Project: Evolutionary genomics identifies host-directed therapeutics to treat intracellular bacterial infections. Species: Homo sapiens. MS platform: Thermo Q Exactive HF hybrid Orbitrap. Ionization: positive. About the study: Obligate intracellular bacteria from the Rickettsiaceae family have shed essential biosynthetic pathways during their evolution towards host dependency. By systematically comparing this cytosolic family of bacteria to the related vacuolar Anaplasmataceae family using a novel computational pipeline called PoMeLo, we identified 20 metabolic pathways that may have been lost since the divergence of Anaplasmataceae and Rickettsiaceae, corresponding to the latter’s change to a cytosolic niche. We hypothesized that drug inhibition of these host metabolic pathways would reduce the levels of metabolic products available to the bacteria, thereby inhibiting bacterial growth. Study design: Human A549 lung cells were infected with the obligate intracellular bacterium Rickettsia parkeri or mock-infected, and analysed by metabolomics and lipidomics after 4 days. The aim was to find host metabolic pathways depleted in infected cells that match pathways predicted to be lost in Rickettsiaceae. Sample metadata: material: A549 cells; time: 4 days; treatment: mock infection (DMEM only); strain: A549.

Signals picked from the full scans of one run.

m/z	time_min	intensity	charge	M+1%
371.316	3.55	8.6e5	1	32
749.552	3.61	1.3e6	-	-
632.465	3.63	1.7e6	1	38
580.434	3.63	1.4e6	1	41
368.425	3.63	5.9e6	1	26
508.377	3.65	7.2e5	1	30
628.432	3.65	7.2e5	1	35
606.450	3.66	6.1e6	1	36
748.549	3.66	3.1e6	-	-
748.586	3.66	2.1e6	1	47
760.585	3.67	1.9e6	1	53
538.387	3.69	1.5e6	1	31
784.513	3.69	1.0e6	1	41
647.512	3.72	5.6e6	1	41
683.314	3.72	1.2e6	1	29
632.465	3.73	6.8e6	1	38
889.499	3.73	5.7e6	1	57
385.274	3.73	5.5e6	1	29
564.403	3.73	3.1e6	1	31
867.517	3.73	2.6e6	1	55
774.564	3.73	2.6e6	1	44
784.585	3.73	1.8e6	1	42
911.481	3.73	1.5e6	1	58
912.575	3.73	1.3e6	1	62
954.622	3.73	1.2e6	1	57
968.638	3.73	1.1e6	1	63
772.549	3.73	1.0e6	1	48
732.554	3.74	7.6e5	1	38
722.533	3.74	1.9e6	1	44
810.528	3.77	7.5e6	1	50
734.569	3.77	2.7e6	1	44
793.502	3.77	1.2e6	1	45
815.484	3.77	2.2e6	1	49
786.601	3.77	1.8e6	1	52
702.214	3.77	1.2e6	-	-
837.466	3.77	9.9e5	1	46
703.215	3.77	8.6e5	1	70
736.585	3.78	2.7e6	1	45
236.168	3.78	8.6e5	1	14
360.324	3.79	4.2e6	1	24
697.658	3.79	7.6e5	1	58
536.444	3.79	2.0e6	1	33
758.569	3.79	1.4e6	1	52
419.316	3.79	1.3e6	1	32
700.491	3.79	8.8e5	1	43
760.585	3.80	7.3e6	1	47
695.510	3.80	1.8e6	1	41
564.439	3.81	2.2e6	1	31
311.258	3.81	1.3e6	1	21
782.568	3.81	1.1e6	1	57
441.298	3.81	9.1e5	1	27
650.476	3.82	4.3e6	1	38
762.565	3.82	9.1e5	1	52
750.563	3.84	1.0e6	-	-
762.601	3.85	9.6e6	1	47
886.560	3.85	1.2e6	1	57
722.534	3.85	8.1e5	1	42
736.513	3.85	1.3e6	1	41
776.580	3.86	4.6e6	1	50
566.455	3.87	8.3e6	1	34
860.544	3.88	2.2e6	1	51
836.544	3.88	8.7e6	1	52
841.499	3.88	2.1e6	1	49
862.557	3.88	1.2e6	1	55
819.517	3.88	1.0e6	1	51
863.481	3.88	9.2e5	1	43
337.273	3.89	1.2e6	1	25
592.470	3.89	1.1e6	1	28
436.415	3.89	1.0e6	1	32
748.549	3.90	3.7e6	1	42
620.465	3.90	7.6e5	1	39
384.384	3.90	2.8e6	1	24
806.555	3.90	1.7e6	1	48
506.421	3.91	7.7e5	1	35
522.392	3.92	2.2e6	1	33
762.530	3.93	1.8e6	-	-
824.530	3.96	2.2e6	1	49
661.528	3.97	6.9e6	1	43
762.601	3.97	3.9e6	1	49
750.564	3.97	2.2e6	1	41
698.474	3.97	9.6e5	1	41
547.472	3.97	8.8e5	1	45
802.596	3.99	2.0e6	1	56
891.515	3.99	1.5e6	1	58
763.533	3.99	8.9e5	-	-
886.560	3.99	8.0e6	1	53
786.601	3.99	1.7e6	1	51
385.274	3.99	1.2e6	1	25
699.544	3.99	1.1e6	1	36
387.289	3.99	8.2e5	1	30
784.549	4.00	1.1e6	1	47
862.560	4.02	4.0e6	1	56
874.548	4.02	1.1e6	-	-
867.515	4.02	9.2e5	1	60
536.504	4.02	8.0e5	1	40
436.415	4.02	1.5e6	1	27
934.641	4.02	1.1e6	1	58
774.281	4.02	8.8e5	1	37
706.466	4.02	8.4e5	1	42
788.616	4.03	2.7e6	1	51
494.468	4.03	9.7e5	1	24
798.563	4.05	3.7e6	1	52
772.550	4.05	1.2e6	1	40
724.489	4.06	2.4e6	1	43
719.570	4.06	1.4e6	1	51
774.565	4.07	3.8e6	1	52
788.545	4.07	1.9e6	1	54
664.491	4.07	8.7e5	1	36
698.474	4.07	8.5e5	1	40
687.544	4.07	2.2e6	1	39
691.539	4.09	1.1e6	1	43
812.544	4.11	7.7e6	1	49
817.499	4.11	1.7e6	1	52
313.274	4.11	1.3e6	1	19
736.512	4.11	8.9e5	1	43
708.554	4.11	7.9e5	1	40
752.523	4.12	5.9e6	1	48
888.575	4.12	1.3e6	1	60
795.517	4.12	1.3e6	1	40
711.345	4.13	1.7e6	1	32
739.377	4.13	9.0e5	1	38
760.556	4.13	1.2e6	1	47
538.483	4.14	1.8e6	1	42
512.468	4.14	1.3e6	1	32
1356.801	4.15	3.7e6	1	78
1378.782	4.15	2.3e6	1	79
732.482	4.15	1.3e6	-	-
1373.827	4.16	2.8e6	1	77
580.470	4.16	2.8e6	1	38
717.554	4.18	7.5e6	1	44
800.580	4.18	2.5e6	1	47
762.601	4.18	1.9e6	1	45
721.501	4.18	1.4e6	1	48
812.615	4.18	1.0e6	1	55
339.289	4.19	8.3e6	1	26
821.533	4.19	8.0e6	1	51
385.274	4.19	7.8e6	1	28
780.541	4.19	6.9e6	1	42
843.515	4.19	5.2e6	1	55
866.591	4.19	3.6e6	1	59
738.529	4.19	2.7e6	1	43
922.653	4.19	2.5e6	1	57
663.515	4.19	2.2e6	1	26
803.521	4.19	1.5e6	1	64
879.586	4.19	1.3e6	1	37
814.631	4.19	1.0e6	1	74
732.555	4.19	9.6e5	1	58
942.607	4.19	9.5e5	1	83
852.575	4.19	7.3e5	-	-
774.565	4.19	3.3e6	1	46
908.638	4.19	2.7e6	1	58
1549.048	4.19	2.6e6	1	90
764.615	4.19	1.8e6	1	51
1523.032	4.19	1.3e6	1	89
700.491	4.19	1.2e6	1	58
810.601	4.19	1.1e6	1	56
777.234	4.19	7.5e5	1	61
734.569	4.20	2.0e6	1	37
786.604	4.20	9.0e5	-	-
776.233	4.20	7.5e5	-	-
1175.703	4.21	1.3e6	1	78
1170.747	4.21	1.3e6	1	71
569.515	4.21	1.0e6	1	43
782.572	4.21	8.2e5	1	53
1153.720	4.22	9.0e6	1	80
788.617	4.22	4.2e6	1	55
392.228	4.22	1.6e6	-	-
706.539	4.22	8.0e5	-	-
712.527	4.22	2.9e6	1	59
1518.050	4.22	1.2e6	1	99
1496.069	4.23	2.1e6	1	84
828.611	4.23	1.7e6	1	56
660.496	4.23	1.4e6	1	36
746.534	4.23	9.7e5	-	-
824.580	4.23	8.5e5	1	60
778.595	4.24	3.6e6	1	42
1377.045	4.24	1.7e6	1	101
436.254	4.24	1.1e6	-	-
662.512	4.25	5.2e6	-	-
301.795	4.25	2.4e6	-	-
1422.052	4.25	1.4e6	1	84
686.512	4.25	9.1e5	-	-
1350.080	4.25	7.8e6	1	83
1403.060	4.25	3.7e6	1	96
311.258	4.25	2.4e6	1	28
733.597	4.25	1.9e6	-	-
727.511	4.25	1.1e6	-	-
808.585	4.25	1.1e6	-	-
714.506	4.25	8.4e5	-	-
713.499	4.25	8.2e5	-	-
708.555	4.26	9.9e5	-	-
1453.069	4.26	7.6e5	1	126
750.506	4.27	2.4e6	1	51
1444.035	4.27	1.1e6	1	82
566.419	4.27	5.5e6	1	35
784.586	4.27	2.1e6	1	55
592.435	4.27	1.8e6	1	48
847.549	4.27	9.7e5	1	53
365.305	4.27	9.5e5	-	-
864.575	4.28	8.9e6	1	49
790.631	4.28	3.7e6	1	44
828.555	4.28	1.4e6	1	42
726.544	4.28	1.2e6	-	-
759.500	4.28	1.0e6	-	-
769.500	4.30	1.1e6	1	48
801.649	4.30	7.4e5	-	-
850.544	4.31	5.3e6	1	51
900.560	4.31	2.8e6	1	81
826.594	4.31	1.9e6	1	46
888.575	4.31	1.7e6	-	-
689.531	4.31	1.7e6	-	-
573.488	4.31	1.7e6	1	58
760.587	4.31	1.4e6	-	-
686.475	4.31	1.3e6	-	-
740.522	4.31	1.1e6	-	-
1406.021	4.32	6.4e6	1	96
736.492	4.32	4.1e6	1	41
747.517	4.32	4.1e6	1	43
737.562	4.32	2.4e6	-	-
833.518	4.32	1.5e6	-	-
1456.032	4.33	2.2e6	1	92
758.497	4.33	2.1e6	-	-
1394.022	4.33	1.5e6	1	86
1483.119	4.33	1.3e6	-	-
692.514	4.33	1.1e6	-	-
1425.016	4.33	1.1e6	1	90
758.570	4.33	1.8e6	-	-
1454.079	4.33	1.2e6	-	-
772.551	4.33	9.1e5	-	-
779.630	4.33	8.5e5	-	-
1368.007	4.34	7.7e5	-	-
750.565	4.35	9.8e6	1	48
1402.114	4.35	7.1e6	1	86
736.559	4.35	5.3e6	-	-
1429.073	4.35	2.6e6	1	98
701.904	4.35	1.6e6	-	-
722.541	4.35	1.4e6	-	-
716.464	4.35	1.2e6	-	-
841.580	4.35	1.1e6	-	-
677.492	4.35	9.8e5	-	-
814.631	4.35	8.8e5	-	-
624.418	4.35	8.5e5	-	-
688.527	4.36	3.7e6	-	-
1455.086	4.36	2.7e6	-	-
1451.031	4.36	1.1e6	-	-
638.433	4.36	9.8e5	-	-
810.601	4.36	1.0e6	-	-
686.510	4.36	8.2e5	-	-
348.202	4.37	1.7e6	-	-
1482.049	4.37	1.6e6	1	84
759.611	4.37	9.1e5	-	-
719.570	4.37	7.7e5	-	-
650.512	4.38	4.9e6	1	36
926.575	4.38	3.9e6	1	66
802.595	4.38	3.7e6	1	38
808.512	4.38	2.6e6	-	-
801.649	4.38	1.3e6	-	-
1456.098	4.38	1.3e6	-	-
824.580	4.38	1.1e6	-	-
708.480	4.38	7.5e5	-	-
1382.021	4.38	4.3e6	1	81
1405.075	4.38	4.0e6	1	92
814.559	4.38	3.7e6	1	62
809.516	4.38	2.6e6	-	-
766.537	4.38	1.8e6	-	-
776.520	4.38	1.7e6	-	-
448.392	4.38	1.3e6	-	-
430.379	4.38	1.2e6	-	-
826.544	4.39	6.1e6	1	46
429.373	4.39	2.2e6	-	-
649.519	4.39	8.0e5	-	-
832.570	4.39	7.7e5	-	-
1432.037	4.40	5.3e6	1	88
773.532	4.40	4.2e6	1	45
337.274	4.40	3.5e6	-	-
1435.046	4.40	9.4e5	-	-
749.558	4.40	8.5e5	-	-
1508.069	4.41	6.3e6	1	80
1477.050	4.41	4.5e6	1	82
1420.037	4.41	2.2e6	1	82
1501.045	4.41	1.7e6	1	91
704.844	4.41	2.4e6	-	-
738.544	4.41	1.7e6	-	-
716.016	4.41	1.6e6	-	-
704.595	4.42	1.0e7	1	30
704.465	4.42	7.1e6	-	-
854.568	4.42	6.8e6	1	43
708.534	4.42	4.9e6	-	-
704.430	4.42	4.0e6	-	-
704.616	4.42	3.4e6	-	-
1540.053	4.42	2.9e6	1	55
431.352	4.42	2.5e6	-	-
830.627	4.42	1.4e6	-	-
352.003	4.42	1.1e6	-	-
352.014	4.42	9.1e5	-	-
1563.046	4.43	4.3e6	1	81
313.273	4.43	1.0e6	-	-
352.254	4.43	8.8e5	-	-
859.533	4.44	5.3e6	1	63
791.627	4.44	2.6e6	-	-
715.512	4.44	2.0e6	-	-
767.541	4.44	9.5e5	-	-
599.504	4.44	7.9e6	1	39
762.574	4.44	6.0e6	1	50
1539.048	4.44	4.1e6	-	-
550.491	4.44	1.5e6	-	-
793.561	4.44	1.3e6	-	-
835.534	4.45	8.3e6	1	44
834.529	4.45	1.9e6	-	-
734.571	4.45	1.7e6	-	-
676.526	4.46	6.4e6	1	37
594.485	4.46	5.6e6	1	37
808.573	4.46	1.9e6	-	-
1381.069	4.46	1.3e6	-	-
890.590	4.46	1.3e6	-	-
727.576	4.46	1.1e6	-	-
301.792	4.46	1.0e7	-	-
714.544	4.46	5.1e6	1	40
622.480	4.46	2.3e6	-	-
426.431	4.47	7.3e6	1	26
1431.092	4.47	2.8e6	-	-
748.556	4.47	1.8e6	-	-
1534.081	4.47	1.7e6	-	-
704.189	4.48	4.3e6	-	-
764.558	4.48	2.6e6	-	-
1438.070	4.49	2.9e6	-	-
705.583	4.49	5.1e6	-	-
703.446	4.49	3.6e6	-	-
705.468	4.49	3.4e6	-	-
704.165	4.49	2.4e6	-	-
358.508	4.49	1.3e6	-	-
885.548	4.50	1.0e7	1	55
704.875	4.50	2.9e6	-	-
1527.062	4.50	2.4e6	-	-
705.187	4.50	1.9e6	-	-
726.542	4.50	1.8e6	-	-
1440.016	4.50	1.3e6	-	-
784.513	4.51	6.0e6	1	47
1589.065	4.51	5.9e6	1	80
705.866	4.51	2.0e6	-	-
1435.163	4.51	1.9e6	-	-
840.575	4.52	1.0e7	1	49
823.547	4.52	2.2e6	-	-
805.645	4.52	1.9e6	-	-
301.787	4.52	6.3e6	-	-
1439.015	4.52	2.3e6	-	-
1466.032	4.52	2.3e6	-	-
802.595	4.52	1.7e6	-	-
1484.069	4.53	8.4e6	1	91
1393.076	4.53	4.5e6	1	79
738.530	4.53	2.4e6	-	-
387.290	4.53	1.7e6	-	-
676.527	4.54	9.1e6	1	32
762.513	4.54	8.2e6	1	49
549.488	4.54	4.8e6	1	44
1464.024	4.54	3.9e6	1	135
1560.100	4.54	1.9e6	1	85
816.575	4.55	7.0e6	1	55
1565.062	4.55	2.3e6	1	82
753.523	4.56	6.4e6	-	-
788.592	4.56	3.9e6	-	-
721.587	4.56	3.8e6	1	60
725.055	4.56	2.2e6	-	-
736.085	4.56	2.1e6	-	-
731.170	4.56	1.9e6	-	-
730.184	4.57	5.2e6	2	45
864.561	4.57	2.7e6	1	45
730.223	4.57	2.3e6	-	-
1529.077	4.57	1.8e6	-	-
365.011	4.57	1.7e6	-	-
365.262	4.57	1.5e6	-	-
810.529	4.57	8.4e6	1	65
730.909	4.57	6.2e6	1	40
730.200	4.57	5.1e6	-	-
731.642	4.57	3.8e6	-	-
774.574	4.57	1.7e6	-	-
730.896	4.58	5.6e6	1	49
730.163	4.58	4.1e6	-	-
662.511	4.58	3.5e6	1	44
1591.078	4.58	1.9e6	1	91
1541.063	4.58	1.9e6	-	-
365.023	4.58	1.6e6	-	-
520.509	4.58	1.5e6	-	-
752.520	4.59	9.7e6	-	-
1490.036	4.59	7.1e6	1	86
732.666	4.59	2.7e6	-	-
817.643	4.59	2.5e6	1	64
731.186	4.59	2.3e6	-	-
301.786	4.59	6.8e6	-	-
729.399	4.59	3.2e6	-	-
1478.051	4.59	2.8e6	-	-
831.659	4.59	2.8e6	-	-
765.550	4.59	2.7e6	-	-
1472.066	4.59	2.0e6	1	94
792.554	4.59	1.9e6	-	-
929.594	4.60	1.6e6	-	-
749.514	4.60	1.5e6	-	-
812.535	4.60	1.5e6	-	-
1422.053	4.61	6.9e6	1	91
1340.897	4.61	3.1e6	2	159
